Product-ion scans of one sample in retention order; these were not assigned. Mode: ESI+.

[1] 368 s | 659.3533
169.129 = 10; 187.095 = 8; 211.136 = 9;
223.134 = 9; 227.138 = 11; 239.145 = 8;
241.158 = 13; 243.097 = 10; 249.184 = 10;
273.141 = 11; 292.165 = 10; 317.213 = 13;
341.256 = 10; 365.135 = 100; 366.131 = 25;
367.139 = 13; 383.286 = 10; 443.200 = 11;
451.314 = 12; 453.292 = 10; 460.268 = 9;
463.169 = 9; 466.239 = 10; 485.287 = 11;
514.229 = 10; 639.415 = 10; 656.481 = 9;
657.419 = 10

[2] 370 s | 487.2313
97.099 = 14; 113.100 = 8; 121.045 = 7;
163.070 = 7; 191.110 = 7; 205.081 = 8;
217.145 = 7; 218.144 = 8; 219.213 = 7;
225.108 = 10; 239.155 = 9; 241.207 = 8;
245.185 = 8; 264.126 = 9; 313.274 = 7;
339.244 = 8; 341.165 = 8; 355.139 = 9;
369.224 = 10; 395.199 = 8; 407.275 = 13;
407.336 = 15; 408.343 = 9; 408.709 = 8;
472.308 = 7; 485.202 = 11; 485.382 = 7;
487.231 = 100

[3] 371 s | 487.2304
121.102 = 10; 124.083 = 13; 133.087 = 30;
141.089 = 12; 142.940 = 11; 166.084 = 11;
195.131 = 12; 207.110 = 12; 219.134 = 12;
219.187 = 11; 223.108 = 13; 230.083 = 15;
273.166 = 14; 274.152 = 10; 283.178 = 10;
293.208 = 13; 294.218 = 13; 301.276 = 11;
345.193 = 11; 383.294 = 12; 405.273 = 13;
407.221 = 12; 407.338 = 73; 408.335 = 19;
410.350 = 13; 433.306 = 10; 485.281 = 11;
487.230 = 100

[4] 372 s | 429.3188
109.104 = 16; 111.071 = 23; 115.940 = 14;
117.093 = 16; 144.069 = 18; 153.068 = 13;
155.145 = 11; 157.086 = 14; 170.117 = 11;
171.119 = 13; 187.112 = 12; 191.113 = 16;
199.135 = 16; 216.128 = 13; 224.162 = 12;
233.936 = 13; 235.201 = 20; 260.121 = 12;
275.198 = 14; 299.264 = 12; 325.218 = 11;
381.176 = 17; 383.146 = 16; 411.310 = 14;
413.287 = 14; 427.304 = 30; 427.356 = 13;
429.313 = 100

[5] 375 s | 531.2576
91.052 = 7; 111.084 = 8; 127.078 = 8;
127.150 = 9; 133.085 = 8; 163.100 = 10;
170.094 = 11; 189.162 = 7; 204.052 = 7;
221.119 = 9; 257.018 = 8; 257.247 = 8;
265.224 = 9; 317.213 = 7; 379.234 = 7;
383.738 = 9; 392.250 = 7; 419.178 = 9;
427.303 = 8; 451.308 = 11; 451.366 = 20;
453.321 = 8; 453.364 = 7; 477.350 = 8;
492.289 = 9; 513.312 = 9; 529.285 = 12;
531.257 = 100

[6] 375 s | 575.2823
89.062 = 6; 95.086 = 5; 131.073 = 5;
147.115 = 7; 157.071 = 6; 201.093 = 5;
201.130 = 5; 217.139 = 5; 233.153 = 5;
247.166 = 6; 259.210 = 5; 271.127 = 6;
278.179 = 6; 281.103 = 5; 301.142 = 5;
319.205 = 5; 335.217 = 5; 349.204 = 5;
351.183 = 5; 371.256 = 5; 416.199 = 5;
455.334 = 14; 459.315 = 6; 538.386 = 6;
539.378 = 5; 573.340 = 10; 573.384 = 7;
575.285 = 100

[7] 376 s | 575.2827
102.063 = 5; 142.938 = 5; 163.085 = 5;
178.171 = 5; 183.099 = 5; 195.061 = 5;
211.194 = 6; 233.147 = 5; 237.147 = 5;
239.081 = 7; 265.224 = 5; 270.104 = 5;
273.216 = 5; 281.250 = 5; 298.176 = 5;
301.132 = 5; 314.183 = 5; 325.275 = 6;
327.211 = 6; 354.268 = 7; 363.245 = 5;
452.253 = 5; 455.327 = 14; 471.330 = 6;
495.392 = 6; 496.311 = 7; 573.247 = 5;
575.284 = 100

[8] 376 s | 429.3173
99.115 = 16; 109.099 = 19; 115.041 = 15;
121.104 = 16; 123.078 = 12; 123.118 = 15;
137.096 = 14; 165.126 = 13; 175.096 = 20;
181.049 = 15; 197.117 = 16; 222.222 = 15;
223.122 = 15; 233.080 = 15; 237.184 = 18;
263.068 = 17; 265.175 = 16; 309.271 = 14;
310.281 = 14; 311.218 = 17; 347.153 = 15;
349.215 = 18; 375.146 = 13; 393.299 = 15;
413.299 = 13; 414.296 = 16; 427.304 = 14;
429.319 = 100

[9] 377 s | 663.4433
127.078 = 20; 159.079 = 17; 163.105 = 15;
175.157 = 16; 177.119 = 29; 223.137 = 17;
249.152 = 18; 267.105 = 20; 293.203 = 16;
360.166 = 15; 384.224 = 17; 393.254 = 19;
394.292 = 18; 451.224 = 15; 460.310 = 18;
475.339 = 20; 476.372 = 15; 483.299 = 16;
491.285 = 19; 501.313 = 18; 502.299 = 17;
522.307 = 23; 619.401 = 21; 642.442 = 23;
660.440 = 20; 661.395 = 100; 661.445 = 99;
661.894 = 56

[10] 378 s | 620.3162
163.110 = 5; 164.106 = 6; 166.125 = 6;
173.123 = 6; 178.103 = 6; 191.140 = 6;
211.148 = 6; 236.152 = 6; 239.089 = 6;
239.106 = 6; 241.108 = 6; 255.164 = 7;
289.181 = 7; 303.191 = 7; 317.021 = 6;
325.228 = 8; 337.190 = 7; 361.208 = 6;
401.279 = 6; 407.274 = 6; 422.357 = 8;
499.361 = 34; 500.362 = 10; 516.355 = 6;
617.374 = 9; 618.349 = 9; 618.360 = 7;
620.314 = 100

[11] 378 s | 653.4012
109.099 = 6; 114.099 = 7; 121.067 = 6;
151.077 = 6; 157.120 = 7; 159.041 = 6;
159.084 = 6; 176.075 = 6; 183.083 = 8;
281.194 = 8; 298.672 = 8; 313.186 = 7;
323.271 = 8; 324.189 = 8; 384.215 = 9;
399.255 = 7; 431.288 = 8; 445.263 = 7;
449.256 = 9; 451.322 = 7; 465.284 = 11;
467.321 = 8; 601.407 = 7; 619.325 = 8;
645.324 = 8; 651.376 = 6; 651.423 = 9;
653.406 = 100

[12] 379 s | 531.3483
83.086 = 13; 95.086 = 14; 131.097 = 14;
133.088 = 14; 137.046 = 11; 143.095 = 17;
181.159 = 12; 189.133 = 12; 191.111 = 14;
193.079 = 19; 209.113 = 14; 213.068 = 12;
227.127 = 12; 233.078 = 13; 233.114 = 13;
237.099 = 11; 249.181 = 14; 265.102 = 15;
283.174 = 12; 383.217 = 16; 450.271 = 12;
451.367 = 34; 452.367 = 14; 513.323 = 12;
528.398 = 14; 529.323 = 17; 529.819 = 22;
531.350 = 100

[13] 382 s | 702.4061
225.174 = 5; 346.130 = 4; 605.424 = 100;
605.547 = 4; 605.641 = 5; 606.367 = 5;
606.425 = 42; 607.423 = 12; 637.355 = 6;
692.402 = 4; 700.413 = 5

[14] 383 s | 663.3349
99.121 = 2; 133.088 = 3; 149.135 = 2;
152.116 = 3; 177.117 = 3; 181.135 = 3;
183.029 = 3; 195.063 = 3; 239.087 = 2;
267.164 = 2; 275.096 = 2; 277.191 = 3;
336.181 = 2; 359.189 = 2; 372.248 = 2;
436.828 = 2; 455.334 = 4; 517.377 = 3;
543.388 = 8; 544.388 = 5; 545.417 = 3;
561.396 = 4; 562.402 = 3; 583.448 = 3;
629.732 = 2; 661.392 = 7; 661.452 = 4;
663.337 = 100

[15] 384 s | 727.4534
117.086 = 16; 137.108 = 16; 175.023 = 14;
205.021 = 13; 265.161 = 15; 268.158 = 13;
275.179 = 14; 276.187 = 13; 281.161 = 14;
312.256 = 19; 413.231 = 14; 431.260 = 13;
451.314 = 17; 458.275 = 16; 551.300 = 13;
598.402 = 13; 605.433 = 13; 613.390 = 15;
627.463 = 20; 642.353 = 17; 645.505 = 15;
649.449 = 42; 650.456 = 27; 685.440 = 13;
724.435 = 27; 724.477 = 20; 725.448 = 17;
727.457 = 100

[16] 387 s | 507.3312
95.078 = 15; 113.059 = 17; 155.103 = 16;
177.105 = 14; 177.123 = 22; 184.114 = 13;
199.115 = 15; 205.143 = 13; 210.159 = 19;
237.126 = 15; 239.127 = 14; 245.151 = 14;
263.081 = 14; 279.113 = 14; 288.125 = 17;
319.124 = 17; 321.194 = 16; 327.196 = 17;
329.278 = 18; 343.106 = 15; 353.231 = 17;
395.250 = 14; 426.328 = 15; 428.304 = 14;
469.314 = 14; 498.486 = 14; 505.312 = 27;
507.328 = 100

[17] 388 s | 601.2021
93.073 = 9; 123.027 = 11; 155.110 = 8;
161.132 = 11; 165.087 = 10; 191.143 = 12;
209.118 = 11; 212.153 = 10; 221.116 = 10;
221.140 = 9; 221.163 = 9; 233.076 = 25;
244.145 = 11; 255.256 = 9; 272.259 = 9;
282.193 = 12; 287.200 = 10; 291.223 = 10;
309.118 = 10; 381.089 = 30; 382.095 = 9;
391.241 = 9; 435.347 = 9; 479.180 = 11;
518.376 = 12; 563.405 = 10; 582.333 = 9;
601.204 = 100

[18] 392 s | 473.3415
97.101 = 7; 110.060 = 6; 113.131 = 5;
157.086 = 6; 172.123 = 6; 173.131 = 5;
183.107 = 6; 195.128 = 5; 197.083 = 6;
199.140 = 6; 202.111 = 7; 221.157 = 6;
227.235 = 6; 249.124 = 6; 263.156 = 9;
295.217 = 6; 329.051 = 6; 345.193 = 6;
379.157 = 7; 385.320 = 6; 435.314 = 6;
441.326 = 6; 449.172 = 6; 453.334 = 6;
455.322 = 6; 458.335 = 6; 471.340 = 6;
473.347 = 100

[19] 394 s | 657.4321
89.060 = 65; 110.108 = 56; 111.046 = 75;
115.076 = 69; 121.100 = 65; 131.089 = 58;
173.130 = 58; 181.164 = 56; 183.121 = 76;
191.126 = 56; 237.114 = 58; 239.124 = 62;
251.190 = 65; 265.104 = 64; 319.084 = 65;
323.158 = 71; 347.183 = 71; 435.309 = 75;
451.216 = 60; 451.318 = 78; 451.360 = 56;
537.324 = 75; 577.336 = 58; 595.404 = 78;
623.435 = 100; 639.429 = 84; 654.406 = 58;
655.429 = 82

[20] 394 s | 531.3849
105.084 = 5; 109.107 = 6; 167.102 = 6;
169.103 = 5; 191.192 = 7; 205.117 = 6;
217.139 = 6; 219.124 = 6; 235.204 = 6;
247.100 = 7; 269.186 = 6; 269.209 = 6;
277.194 = 6; 277.217 = 6; 282.260 = 5;
319.134 = 5; 333.196 = 6; 345.134 = 6;
357.307 = 5; 371.268 = 8; 498.486 = 7;
511.351 = 5; 515.349 = 6; 526.498 = 6;
529.188 = 6; 529.303 = 10; 529.368 = 11;
531.386 = 100

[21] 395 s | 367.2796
91.054 = 15; 107.014 = 15; 107.070 = 14;
115.073 = 9; 151.111 = 12; 205.126 = 12;
225.042 = 11; 279.257 = 8; 327.088 = 11;
365.126 = 13; 365.189 = 11; 365.237 = 6;
365.272 = 9; 367.279 = 100

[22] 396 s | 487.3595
85.109 = 8; 95.053 = 8; 99.044 = 7;
139.074 = 9; 171.130 = 8; 179.122 = 7;
201.164 = 6; 210.115 = 10; 243.182 = 8;
248.173 = 8; 263.079 = 8; 266.160 = 7;
269.161 = 7; 271.078 = 7; 289.158 = 7;
318.207 = 8; 328.102 = 6; 347.719 = 7;
368.217 = 10; 421.241 = 7; 438.695 = 8;
452.665 = 9; 453.348 = 7; 462.780 = 7;
484.352 = 7; 485.340 = 10; 485.426 = 7;
487.361 = 100

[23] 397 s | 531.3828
112.090 = 6; 127.045 = 7; 143.117 = 10;
162.108 = 6; 166.108 = 6; 193.125 = 8;
201.006 = 6; 201.141 = 5; 207.142 = 11;
227.127 = 6; 229.085 = 7; 231.130 = 6;
237.240 = 6; 238.094 = 7; 283.252 = 6;
321.170 = 8; 329.239 = 6; 344.221 = 6;
377.221 = 8; 384.071 = 7; 440.252 = 7;
483.235 = 6; 496.333 = 6; 513.029 = 8;
527.007 = 6; 528.347 = 5; 529.363 = 7;
531.390 = 100

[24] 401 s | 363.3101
89.060 = 34; 89.079 = 17; 95.041 = 13;
107.072 = 38; 113.102 = 16; 133.087 = 37;
134.091 = 19; 145.084 = 14; 151.098 = 16;
159.031 = 16; 163.077 = 19; 169.199 = 19;
177.107 = 14; 178.100 = 17; 178.124 = 18;
195.125 = 38; 195.173 = 21; 213.216 = 33;
237.144 = 21; 249.190 = 26; 275.258 = 17;
281.244 = 23; 282.246 = 16; 300.247 = 16;
335.195 = 19; 347.283 = 14; 356.190 = 22;
363.309 = 100

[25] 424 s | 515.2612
85.102 = 5; 89.059 = 13; 99.119 = 8;
102.069 = 9; 106.048 = 8; 111.101 = 6;
133.086 = 8; 137.097 = 8; 151.118 = 7;
193.125 = 6; 223.146 = 6; 227.126 = 11;
239.158 = 6; 263.237 = 6; 285.279 = 6;
333.153 = 6; 334.219 = 7; 395.314 = 11;
399.275 = 12; 412.324 = 6; 433.316 = 8;
435.363 = 17; 436.369 = 7; 453.004 = 6;
459.286 = 8; 462.321 = 6; 513.361 = 13;
515.263 = 100

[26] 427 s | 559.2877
111.061 = 5; 139.152 = 5; 164.099 = 7;
175.099 = 5; 177.105 = 6; 231.215 = 7;
243.116 = 6; 245.133 = 7; 249.130 = 6;
263.234 = 5; 269.245 = 5; 279.194 = 5;
283.168 = 5; 285.286 = 6; 293.140 = 6;
297.249 = 7; 318.193 = 6; 324.243 = 7;
329.297 = 5; 351.214 = 5; 389.200 = 6;
391.281 = 5; 399.343 = 5; 479.397 = 9;
490.282 = 5; 504.373 = 6; 539.205 = 6;
559.291 = 100

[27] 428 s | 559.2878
124.990 = 5; 127.152 = 5; 135.048 = 5;
137.057 = 4; 160.131 = 7; 161.098 = 5;
177.105 = 5; 178.116 = 5; 181.132 = 6;
237.069 = 5; 237.161 = 4; 268.162 = 5;
285.273 = 5; 313.279 = 5; 369.330 = 5;
391.282 = 5; 435.262 = 4; 439.329 = 9;
475.770 = 4; 477.339 = 6; 479.331 = 5;
479.399 = 13; 480.381 = 5; 511.105 = 5;
543.362 = 6; 557.203 = 5; 557.372 = 5;
559.289 = 100

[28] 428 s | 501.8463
151.055 = 95; 171.078 = 81; 197.226 = 60;
223.150 = 74; 225.007 = 69; 233.048 = 52;
233.072 = 52; 239.109 = 62; 241.238 = 86;
253.196 = 100; 285.273 = 57; 286.283 = 62;
289.165 = 83; 341.312 = 55; 357.286 = 83;
363.129 = 67; 364.204 = 62; 371.244 = 64;
373.229 = 64; 379.309 = 57; 392.760 = 71;
395.233 = 64; 395.730 = 55; 471.323 = 60;
477.792 = 86; 478.179 = 88; 479.351 = 55;
501.850 = 71

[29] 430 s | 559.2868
89.062 = 8; 110.079 = 6; 125.128 = 6;
133.086 = 6; 141.156 = 7; 201.169 = 6;
233.147 = 5; 239.087 = 6; 245.164 = 7;
259.072 = 5; 284.184 = 5; 285.281 = 8;
334.219 = 5; 339.178 = 7; 347.335 = 7;
361.241 = 6; 391.287 = 5; 435.298 = 6;
435.335 = 6; 439.331 = 13; 440.352 = 8;
472.201 = 5; 479.393 = 14; 479.400 = 8;
480.396 = 12; 481.878 = 6; 517.255 = 5;
559.289 = 100

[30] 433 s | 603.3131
111.044 = 3; 117.091 = 3; 175.128 = 4;
177.115 = 4; 187.036 = 3; 195.057 = 3;
196.067 = 3; 236.186 = 3; 239.086 = 11;
241.152 = 4; 257.067 = 4; 259.114 = 3;
265.705 = 3; 309.129 = 3; 316.909 = 3;
327.201 = 3; 329.308 = 3; 479.340 = 4;
483.363 = 10; 484.368 = 7; 523.420 = 13;
524.318 = 3; 524.388 = 3; 526.436 = 3;
545.383 = 3; 558.365 = 3; 565.285 = 3;
603.314 = 100

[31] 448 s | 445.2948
85.103 = 7; 89.062 = 7; 97.100 = 14;
111.122 = 7; 127.147 = 9; 133.087 = 10;
155.180 = 7; 161.095 = 9; 166.092 = 7;
177.118 = 7; 201.099 = 7; 217.125 = 7;
221.142 = 10; 249.146 = 7; 249.197 = 7;
263.147 = 7; 285.256 = 7; 329.188 = 8;
329.680 = 7; 330.190 = 7; 333.182 = 8;
336.199 = 8; 340.210 = 8; 434.308 = 7;
434.798 = 16; 442.797 = 10; 443.335 = 13;
445.296 = 100

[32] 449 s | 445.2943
85.102 = 6; 89.060 = 12; 97.101 = 5;
133.085 = 7; 137.094 = 5; 141.160 = 5;
176.076 = 7; 177.107 = 11; 188.105 = 5;
210.119 = 7; 217.099 = 5; 221.144 = 5;
232.136 = 5; 249.090 = 6; 272.050 = 5;
329.187 = 14; 329.682 = 7; 333.181 = 6;
347.187 = 5; 349.198 = 5; 350.207 = 5;
373.278 = 5; 396.142 = 6; 419.212 = 6;
434.312 = 10; 442.283 = 7; 443.321 = 9;
445.298 = 100

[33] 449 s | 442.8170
89.061 = 59; 98.104 = 32; 125.046 = 31;
133.087 = 32; 151.093 = 45; 152.099 = 32;
152.144 = 39; 177.101 = 58; 189.043 = 42;
197.870 = 29; 210.108 = 37; 211.241 = 29;
254.147 = 31; 265.118 = 27; 310.205 = 43;
326.700 = 33; 329.181 = 33; 330.693 = 45;
344.340 = 31; 357.229 = 38; 361.329 = 100;
362.335 = 49; 419.220 = 37; 424.440 = 44;
427.319 = 43; 432.254 = 47; 437.251 = 34;
441.227 = 35

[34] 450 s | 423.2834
99.115 = 10; 105.074 = 7; 114.136 = 11;
117.084 = 9; 127.076 = 11; 133.088 = 19;
135.090 = 8; 177.097 = 6; 199.020 = 8;
210.128 = 10; 234.070 = 7; 239.247 = 9;
244.099 = 6; 277.251 = 7; 283.151 = 11;
291.217 = 7; 307.199 = 11; 321.252 = 6;
325.266 = 7; 344.170 = 10; 366.141 = 7;
372.044 = 9; 389.259 = 8; 393.206 = 6;
393.898 = 10; 405.359 = 7; 412.297 = 6;
423.285 = 100

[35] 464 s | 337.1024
93.963 = 11; 97.105 = 7; 113.134 = 14;
189.169 = 12; 195.053 = 10; 209.003 = 7;
268.275 = 15; 301.297 = 15; 318.104 = 14;
335.188 = 9; 335.243 = 14; 337.104 = 100

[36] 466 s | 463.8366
89.054 = 28; 101.094 = 31; 115.113 = 89;
116.115 = 60; 117.094 = 73; 157.127 = 32;
173.157 = 100; 175.031 = 34; 185.129 = 36;
199.107 = 35; 231.194 = 54; 231.224 = 39;
232.197 = 31; 242.294 = 35; 273.164 = 29;
290.242 = 49; 291.202 = 35; 296.330 = 35;
298.741 = 41; 327.211 = 32; 359.265 = 30;
383.314 = 41; 389.251 = 68; 427.299 = 51;
434.795 = 33; 455.330 = 33

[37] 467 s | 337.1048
279.847 = 24; 310.847 = 18; 337.108 = 100

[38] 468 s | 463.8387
81.031 = 44; 89.058 = 35; 90.061 = 40;
115.080 = 33; 115.112 = 100; 115.131 = 38;
117.095 = 51; 152.134 = 38; 173.156 = 82;
189.125 = 31; 193.136 = 33; 205.075 = 36;
209.078 = 40; 210.079 = 31; 214.154 = 71;
226.952 = 36; 231.198 = 60; 239.143 = 37;
255.164 = 36; 263.237 = 31; 272.192 = 40;
303.281 = 32; 308.278 = 44; 385.379 = 44;
407.205 = 32; 443.307 = 36; 445.305 = 32;
462.235 = 59

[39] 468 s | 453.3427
81.029 = 28; 87.042 = 19; 99.043 = 20;
115.095 = 25; 115.112 = 90; 117.091 = 100;
118.097 = 47; 135.104 = 29; 141.092 = 21;
157.126 = 20; 173.154 = 79; 174.165 = 31;
175.096 = 20; 175.136 = 50; 231.194 = 48;
233.099 = 25; 233.171 = 91; 248.041 = 29;
251.181 = 23; 252.188 = 25; 253.262 = 22;
291.209 = 19; 340.293 = 19; 359.272 = 26;
367.258 = 24; 414.827 = 20; 423.356 = 29;
425.309 = 21

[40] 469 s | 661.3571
95.082 = 8; 117.112 = 8; 173.131 = 6;
175.133 = 10; 177.110 = 8; 239.084 = 6;
261.102 = 6; 265.095 = 8; 291.179 = 10;
292.221 = 11; 340.202 = 10; 348.234 = 9;
388.281 = 9; 407.330 = 6; 497.407 = 7;
525.366 = 7; 537.398 = 6; 541.409 = 16;
542.383 = 9; 542.417 = 8; 579.305 = 6;
581.448 = 6; 582.348 = 9; 618.285 = 6;
619.192 = 8; 642.318 = 7; 656.997 = 7;
661.357 = 100

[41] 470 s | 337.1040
101.059 = 22; 307.265 = 11; 318.957 = 16;
335.178 = 15; 337.102 = 100

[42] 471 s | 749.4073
89.058 = 6; 219.214 = 5; 233.184 = 5;
239.084 = 5; 243.278 = 5; 291.200 = 4;
291.231 = 6; 353.157 = 5; 389.256 = 5;
400.418 = 8; 405.287 = 5; 449.312 = 5;
451.366 = 6; 467.018 = 4; 538.434 = 6;
547.361 = 5; 563.372 = 7; 585.438 = 5;
629.463 = 12; 630.458 = 9; 648.458 = 9;
661.344 = 5; 670.517 = 6; 701.936 = 5;
705.301 = 5; 746.178 = 5; 747.446 = 5;
749.407 = 100

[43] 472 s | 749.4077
101.067 = 7; 115.072 = 6; 117.090 = 4;
133.083 = 5; 135.103 = 4; 157.116 = 7;
233.178 = 3; 239.092 = 4; 264.239 = 5;
266.283 = 5; 303.139 = 5; 376.069 = 3;
381.359 = 3; 400.414 = 4; 449.307 = 3;
542.423 = 5; 563.387 = 6; 582.396 = 4;
617.339 = 6; 629.461 = 16; 630.458 = 8;
633.475 = 4; 645.433 = 5; 647.461 = 4;
648.459 = 4; 746.606 = 4; 747.864 = 4;
749.410 = 100

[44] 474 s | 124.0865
96.713 = 18; 101.986 = 5; 124.086 = 100

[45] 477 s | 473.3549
87.048 = 27; 115.071 = 22; 115.114 = 41;
117.091 = 100; 118.108 = 27; 132.989 = 27;
135.101 = 23; 171.033 = 15; 173.113 = 20;
173.154 = 43; 174.157 = 15; 175.131 = 57;
193.020 = 21; 211.003 = 22; 231.190 = 20;
233.182 = 40; 234.177 = 23; 239.081 = 20;
249.206 = 19; 254.204 = 23; 285.811 = 15;
291.223 = 41; 329.178 = 18; 349.257 = 24;
367.262 = 22; 368.163 = 18; 423.279 = 18;
471.353 = 34

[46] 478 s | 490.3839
76.077 = 20; 99.079 = 17; 101.096 = 17;
115.111 = 52; 115.136 = 17; 116.110 = 17;
117.092 = 52; 173.154 = 100; 174.156 = 19;
175.132 = 21; 185.134 = 36; 214.153 = 17;
231.193 = 32; 232.932 = 14; 233.179 = 27;
235.177 = 23; 243.174 = 14; 249.207 = 14;
250.214 = 14; 307.250 = 14; 331.209 = 18;
347.280 = 15; 369.266 = 19; 371.240 = 24;
371.266 = 14; 465.345 = 16; 484.350 = 35;
485.340 = 14

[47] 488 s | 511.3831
81.031 = 9; 99.080 = 13; 101.096 = 19;
102.097 = 10; 115.078 = 9; 115.112 = 92;
116.117 = 23; 117.091 = 100; 173.153 = 72;
174.157 = 13; 175.134 = 71; 176.137 = 11;
204.158 = 7; 231.194 = 27; 232.200 = 8;
233.176 = 42; 234.175 = 11; 249.202 = 14;
255.156 = 10; 289.239 = 13; 291.215 = 19;
307.249 = 9; 331.262 = 8; 348.312 = 7;
369.258 = 7; 430.280 = 9; 486.361 = 10;
487.331 = 10

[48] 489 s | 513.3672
81.032 = 11; 101.097 = 8; 115.076 = 14;
115.112 = 89; 116.116 = 16; 117.091 = 60;
173.154 = 100; 174.156 = 17; 175.133 = 51;
176.138 = 13; 185.134 = 7; 214.158 = 7;
231.198 = 17; 232.197 = 8; 233.176 = 31;
234.176 = 8; 249.210 = 8; 273.203 = 7;
289.242 = 11; 291.219 = 9; 307.249 = 7;
311.220 = 8; 347.280 = 7; 369.259 = 8;
371.238 = 9; 387.275 = 8; 429.285 = 8;
485.344 = 8

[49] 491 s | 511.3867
81.030 = 26; 101.097 = 13; 115.075 = 8;
115.112 = 86; 116.116 = 15; 117.091 = 51;
173.154 = 100; 174.156 = 11; 175.135 = 58;
176.136 = 7; 185.132 = 9; 191.170 = 12;
214.154 = 7; 231.196 = 21; 232.201 = 10;
233.174 = 38; 243.182 = 7; 289.242 = 14;
291.219 = 17; 307.247 = 9; 311.222 = 8;
347.276 = 8; 365.293 = 9; 387.268 = 7;
422.349 = 7; 427.307 = 7; 429.281 = 10;
485.350 = 7

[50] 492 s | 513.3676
81.031 = 28; 101.095 = 17; 115.112 = 88;
116.117 = 13; 117.091 = 100; 173.154 = 79;
174.155 = 18; 175.134 = 45; 175.163 = 9;
185.135 = 11; 193.145 = 11; 214.156 = 12;
231.157 = 9; 231.196 = 22; 233.174 = 26;
234.179 = 12; 249.204 = 10; 272.214 = 11;
289.233 = 20; 291.219 = 18; 307.246 = 10;
311.217 = 10; 365.285 = 16; 369.273 = 10;
371.239 = 9; 387.273 = 9; 429.283 = 30;
503.354 = 13

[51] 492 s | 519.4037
81.033 = 16; 101.096 = 15; 115.113 = 85;
117.091 = 26; 157.051 = 14; 173.153 = 100;
214.154 = 18; 215.172 = 14; 231.157 = 16;
231.194 = 41; 233.172 = 19; 243.181 = 40;
251.194 = 16; 273.204 = 15; 291.220 = 16;
295.018 = 14; 307.251 = 18; 311.223 = 19;
367.262 = 15; 369.259 = 15; 387.274 = 15;
389.255 = 19; 415.270 = 15; 436.749 = 14;
441.355 = 14; 463.362 = 16; 484.382 = 16;
513.856 = 16

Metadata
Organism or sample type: Homo sapiens
Instrument: maXis
Sample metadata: method: reverse phase C18, positive ESI, Maxis Impact II; clinical group: healthy; material: skin swab, upper back; time: Week 9
Data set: Lululemon clothes study
